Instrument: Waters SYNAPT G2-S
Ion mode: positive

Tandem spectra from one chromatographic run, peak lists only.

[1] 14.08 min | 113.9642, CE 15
# mass/charge, Intensity
65.0093, 163
72.0745, 235
77.0682, 1000
84.9093, 207
86.9579, 261
107.9463, 152
110.9241, 728
113.9677, 174

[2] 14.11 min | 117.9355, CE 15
# mass/charge, Intensity
89.0444, 905
93.0440, 1000

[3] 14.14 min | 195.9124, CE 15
# mass/charge, Intensity
88.0696, 427
93.0135, 311
113.9635, 485
120.9541, 379
124.8982, 405
129.9974, 447
138.9670, 1000
154.8116, 612
156.9765, 359
164.9824, 476

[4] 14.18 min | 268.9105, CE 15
# mass/charge, Intensity
132.9037, 653
150.9178, 447
159.8593, 683
166.9334, 456
198.8874, 782
198.9300, 475
214.9239, 386
216.8511, 1000
244.9400, 456
263.7932, 416

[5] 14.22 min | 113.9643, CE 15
# mass/charge, Intensity
56.0299, 589
61.9325, 303
79.0925, 1000
80.0525, 357
80.9743, 314
85.0955, 393
87.0124, 571
89.0388, 339
97.0077, 303

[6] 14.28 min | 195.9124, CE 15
# mass/charge, Intensity
78.9846, 324
99.9571, 625
113.9648, 1000
138.9619, 427
138.9665, 303
139.8852, 462
150.9687, 348
164.9872, 325
165.0747, 525
184.8027, 337

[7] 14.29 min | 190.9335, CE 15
# mass/charge, Intensity
104.9595, 1000
107.0499, 551
131.9631, 179
132.9032, 497
134.8923, 808
135.0476, 372
147.0616, 179
149.9099, 319
153.0679, 308
153.9127, 192

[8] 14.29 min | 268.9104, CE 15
# mass/charge, Intensity
132.9036, 604
149.9056, 876
166.9345, 716
169.1634, 839
172.8632, 580
194.9171, 518
199.8746, 469
204.8317, 667
210.8779, 1000
228.8405, 444

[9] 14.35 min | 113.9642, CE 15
# mass/charge, Intensity
65.7179, 438
69.5395, 405
77.0733, 571
82.6545, 381
86.5617, 381
89.3456, 464
93.0122, 286
96.6580, 1000
107.2719, 355
112.1822, 309

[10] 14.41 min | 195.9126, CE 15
# mass/charge, Intensity
52.9844, 1000
81.0467, 724
89.9393, 617
94.0660, 681
96.9613, 745
117.9387, 702
128.0322, 809
162.0535, 596
177.8487, 681
184.9446, 681

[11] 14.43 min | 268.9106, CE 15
# mass/charge, Intensity
97.9675, 428
133.9147, 408
149.9073, 469
155.8628, 428
164.9285, 388
187.0645, 377
210.8807, 1000
211.8804, 439
221.9705, 388
262.8092, 428

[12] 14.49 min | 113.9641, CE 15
# mass/charge, Intensity
75.9513, 271
83.9084, 286
84.0583, 200
93.8840, 371
109.8999, 1000
112.1206, 214
113.9611, 543

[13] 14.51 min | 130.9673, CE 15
# mass/charge, Intensity
77.0398, 1000

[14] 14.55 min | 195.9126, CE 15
# mass/charge, Intensity
90.9497, 604
105.1269, 860
110.1252, 791
115.9867, 1000
138.9499, 674
141.8737, 628
150.0446, 977
160.8018, 744
177.9188, 907
187.8657, 954

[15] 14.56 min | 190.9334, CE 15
# mass/charge, Intensity
100.0776, 452
107.0479, 857
110.9791, 452
122.9692, 688
130.9020, 381
132.9050, 1000
134.9016, 824
135.0452, 667
151.9124, 452
167.1935, 476

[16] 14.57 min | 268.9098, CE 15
# mass/charge, Intensity
97.9685, 312
132.9053, 1000
151.9208, 788
155.8589, 974
155.8901, 337
164.9265, 312
190.8861, 325
208.8866, 400
210.8824, 674
228.8961, 312

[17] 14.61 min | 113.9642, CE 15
# mass/charge, Intensity
88.1183, 786
90.9331, 536
94.0519, 536
97.9065, 1000
104.9644, 821

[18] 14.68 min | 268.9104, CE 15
# mass/charge, Intensity
113.9649, 648
132.9031, 1000
132.9071, 644
149.9060, 864
150.9124, 994
166.9361, 598
174.7944, 631
180.9019, 648
210.8816, 897
216.1937, 648

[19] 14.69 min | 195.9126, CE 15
# mass/charge, Intensity
90.9603, 541
113.9644, 523
121.9534, 477
136.9200, 455
136.9323, 500
138.9668, 591
145.0645, 409
153.8910, 500
156.8879, 1000
179.9943, 545

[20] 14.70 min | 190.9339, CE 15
# mass/charge, Intensity
100.9332, 169
107.0483, 412
113.9491, 360
115.0571, 110
132.9049, 1000
150.9161, 323
150.9903, 168
152.9035, 323
176.9013, 118

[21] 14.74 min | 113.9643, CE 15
# mass/charge, Intensity
70.8860, 552
72.0523, 1000
72.8951, 749
74.0345, 655
96.9635, 517
99.8585, 793
108.8554, 680
109.0174, 854

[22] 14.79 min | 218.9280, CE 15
# mass/charge, Intensity
115.0543, 624
118.9222, 1000
133.9124, 733
136.9212, 438
136.9337, 653
143.0735, 465
150.9146, 248
151.9182, 245
157.9380, 277
159.9605, 723

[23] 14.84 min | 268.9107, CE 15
# mass/charge, Intensity
132.9044, 657
132.9363, 455
139.8654, 323
148.9175, 364
184.9453, 374
192.8724, 1000
210.8809, 807
210.8878, 510
211.0972, 344
228.8938, 951

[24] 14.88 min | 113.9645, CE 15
# mass/charge, Intensity
51.2657, 784
51.7455, 720
55.8417, 1000
56.6178, 882
66.2355, 568
67.7100, 686
72.7446, 960
80.1935, 604
104.4238, 960
108.7004, 647

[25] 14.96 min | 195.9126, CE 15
# mass/charge, Intensity
85.9454, 384
89.8816, 507
102.9543, 356
120.9546, 932
150.0991, 1000
157.9527, 384
167.8013, 507
169.1006, 630
173.9040, 356
186.7847, 521

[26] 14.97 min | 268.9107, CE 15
# mass/charge, Intensity
112.9010, 160
117.0320, 1000
155.8602, 139
168.8783, 160
184.8630, 133
198.9323, 146
210.8837, 564
212.9479, 146
228.8942, 126
253.0334, 156
